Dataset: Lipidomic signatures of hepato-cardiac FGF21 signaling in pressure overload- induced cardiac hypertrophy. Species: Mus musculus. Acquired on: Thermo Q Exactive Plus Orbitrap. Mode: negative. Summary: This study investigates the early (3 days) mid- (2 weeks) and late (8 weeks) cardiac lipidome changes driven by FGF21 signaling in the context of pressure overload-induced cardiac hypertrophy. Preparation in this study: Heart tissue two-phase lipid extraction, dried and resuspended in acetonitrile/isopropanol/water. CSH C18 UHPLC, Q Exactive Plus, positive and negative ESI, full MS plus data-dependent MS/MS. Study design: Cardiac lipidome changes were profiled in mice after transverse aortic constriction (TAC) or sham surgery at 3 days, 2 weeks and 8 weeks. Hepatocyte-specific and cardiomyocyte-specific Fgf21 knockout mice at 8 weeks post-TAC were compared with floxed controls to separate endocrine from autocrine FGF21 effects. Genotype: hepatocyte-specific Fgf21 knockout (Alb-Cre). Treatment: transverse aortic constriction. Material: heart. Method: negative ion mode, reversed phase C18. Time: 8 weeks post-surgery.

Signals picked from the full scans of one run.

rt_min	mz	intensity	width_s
5.53	415.022	8.2e4	30
5.53	212.997	7.6e4	13
5.53	483.009	6.9e4	76
5.53	866.535	5.8e4	7
5.55	975.491	1.5e5	9
5.55	230.988	8.2e4	7
5.55	353.025	7.0e4	27
5.55	885.551	6.6e4	6
5.55	531.026	5.9e4	4
5.55	194.988	5.8e4	38
5.56	816.533	8.9e4	8
5.56	941.541	8.7e4	12
5.57	894.549	8.9e4	7
5.57	808.514	7.3e4	10
5.57	206.988	6.0e4	72
5.57	369.000	6.0e4	31
5.58	772.522	2.8e5	9
5.58	712.493	2.3e5	7
5.58	796.514	1.1e5	8
5.58	231.005	6.9e4	64
5.58	549.037	6.0e4	19
5.59	300.992	8.6e4	23
5.59	321.018	5.9e4	31
5.59	307.002	5.7e4	38
5.60	230.988	6.7e4	4
5.60	244.904	6.4e4	12
5.60	296.997	6.3e4	35
5.61	226.909	1.0e5	26
5.61	197.856	7.2e4	14
5.63	335.857	2.2e5	13
5.64	334.856	3.2e5	14
5.64	198.864	2.3e5	13
5.64	332.856	1.8e5	15
5.64	247.824	8.7e4	13
5.64	215.845	8.5e4	11
5.64	832.551	7.5e4	12
5.64	301.866	7.0e4	12
5.64	206.878	6.3e4	12
5.66	338.858	1.9e5	14
5.66	359.846	9.9e4	21
5.66	911.439	6.4e4	6
5.66	627.029	5.9e4	7
5.67	302.865	7.3e4	23
5.69	330.858	2.4e5	14
5.70	248.826	3.3e5	13
5.70	171.884	1.1e5	11
5.70	1179.738	7.8e4	5
5.70	298.867	7.3e4	11
5.70	259.901	6.8e4	13
5.70	780.519	6.6e4	5
5.70	284.997	6.5e4	11
5.70	241.825	6.3e4	14
5.72	242.823	3.5e5	14
5.72	198.903	3.4e5	12
5.72	333.857	3.0e5	13
5.72	258.901	2.8e5	15
5.72	243.906	2.3e5	12
5.72	217.878	2.2e5	12
5.72	183.916	2.0e5	15
5.72	822.530	1.7e5	9
5.72	926.593	1.6e5	7
5.72	861.588	1.4e5	10
5.72	227.907	1.3e5	14
5.72	304.866	1.1e5	13
5.72	349.817	9.5e4	14
5.72	184.863	6.7e4	13
5.72	190.858	6.5e4	9
5.72	711.028	6.1e4	8
5.72	937.455	5.8e4	6
5.73	847.535	1.4e5	7
5.74	491.342	8.0e4	5
5.74	376.836	6.7e4	13
5.76	182.918	7.2e4	26
5.76	527.015	6.9e4	8
5.77	838.561	3.0e5	11
5.77	820.551	1.7e5	7
5.77	866.593	1.2e5	6
5.77	533.042	6.7e4	59
5.77	356.999	6.5e4	33
5.77	367.020	6.4e4	31
5.79	537.329	1.9e5	5
5.79	342.856	1.1e5	5
5.79	341.858	1.0e5	4
5.79	823.625	6.2e4	35
5.79	515.015	5.9e4	65
5.80	902.594	1.2e5	6
5.80	156.065	8.3e4	67
5.80	289.012	6.8e4	11
5.80	269.002	6.8e4	6
5.80	451.039	6.7e4	33
5.80	734.506	6.3e4	5
5.80	279.006	6.0e4	42
5.80	174.887	6.0e4	31
5.80	176.997	6.0e4	33
5.82	918.548	1.9e5	18
5.82	170.986	1.5e5	44
5.82	235.108	8.4e4	5
5.82	551.033	6.9e4	45
5.82	565.049	6.5e4	5
5.83	998.491	2.1e5	19
5.85	200.939	3.0e5	40
5.85	175.888	2.0e5	11
5.85	687.546	1.9e5	6
5.85	255.233	1.5e5	9
5.85	233.930	1.5e5	22
5.85	261.016	6.1e4	17
5.86	216.879	3.8e5	13
5.86	1000.492	2.2e5	17
5.86	234.929	1.6e5	20
5.86	849.749	1.2e5	6
5.86	247.000	1.1e5	24
5.86	733.503	1.1e5	16
5.86	188.092	1.0e5	6
5.86	401.006	7.3e4	62
5.88	157.884	3.6e5	11
5.88	203.940	3.0e5	40
5.88	172.888	1.8e5	11
5.88	158.889	1.4e5	11
5.88	259.001	1.3e5	8
5.88	222.999	1.1e5	17
5.88	180.889	1.1e5	15
5.88	238.932	1.0e5	20
5.88	206.972	9.7e4	41
5.88	235.930	8.4e4	4
5.89	163.886	3.6e5	12
5.89	842.530	2.0e5	6
5.89	176.886	1.8e5	18
5.89	694.482	1.7e5	6
5.89	180.972	1.7e5	21
5.89	315.028	1.2e5	6
5.89	214.993	1.1e5	19
5.90	218.877	3.3e5	9
5.90	224.880	2.5e5	12
5.90	258.007	2.1e5	8
5.90	236.930	1.8e5	21
5.90	834.568	1.3e5	9
5.90	212.997	8.1e4	29
5.90	281.005	6.7e4	24
5.91	746.613	2.3e5	13
5.91	178.887	2.0e5	22
5.91	243.077	1.6e5	12
5.91	174.076	1.4e5	8
5.91	497.025	1.2e5	13
5.91	177.888	1.0e5	9
5.91	507.065	7.4e4	5
5.92	562.228	3.6e5	4
5.92	841.537	2.9e5	10
5.92	559.227	2.5e5	4
5.92	918.444	1.6e5	5
5.92	800.524	1.5e5	5
5.92	154.973	1.4e5	19
5.92	163.888	1.2e5	12
5.92	565.048	9.3e4	5
5.92	583.040	8.4e4	16
5.92	307.002	7.8e4	11
5.92	379.020	6.1e4	7
5.94	948.394	1.9e5	4
5.94	150.888	1.6e5	5
5.94	732.498	1.1e5	6
5.94	289.012	9.7e4	5
5.94	305.023	9.4e4	24
5.94	272.023	8.1e4	6
5.96	919.443	2.4e5	6
5.96	164.888	2.0e5	10
5.96	162.887	1.7e5	11
5.96	248.973	1.4e5	23
5.96	161.888	1.4e5	15
5.96	355.020	1.3e5	47
5.96	257.005	1.1e5	7
5.96	192.988	9.1e4	21
5.96	365.025	8.8e4	16
5.96	226.994	8.8e4	24
5.96	209.003	8.6e4	9
5.96	166.890	7.9e4	7
5.96	207.004	6.1e4	21
5.96	401.043	5.8e4	16
5.98	999.491	3.4e5	19
5.98	230.987	9.4e4	7
5.98	343.003	8.2e4	12
5.98	459.028	8.0e4	6
5.98	162.998	6.9e4	18
5.98	236.995	6.7e4	22
5.98	217.009	6.1e4	7
5.98	499.021	6.1e4	4
5.98	491.034	5.9e4	13
5.99	1001.493	8.7e4	9
5.99	253.119	8.2e4	21
5.99	358.996	6.3e4	13
5.99	367.020	5.7e4	3
6.00	746.615	1.9e5	6
6.00	341.004	9.2e4	18
6.01	822.567	9.2e4	10
6.01	465.018	7.1e4	23
6.01	419.033	6.9e4	21
6.01	511.040	6.8e4	21
6.02	369.036	9.3e4	15
6.02	451.039	6.8e4	17
6.02	461.043	6.2e4	9
6.02	699.067	5.8e4	8
6.03	814.561	2.3e5	16
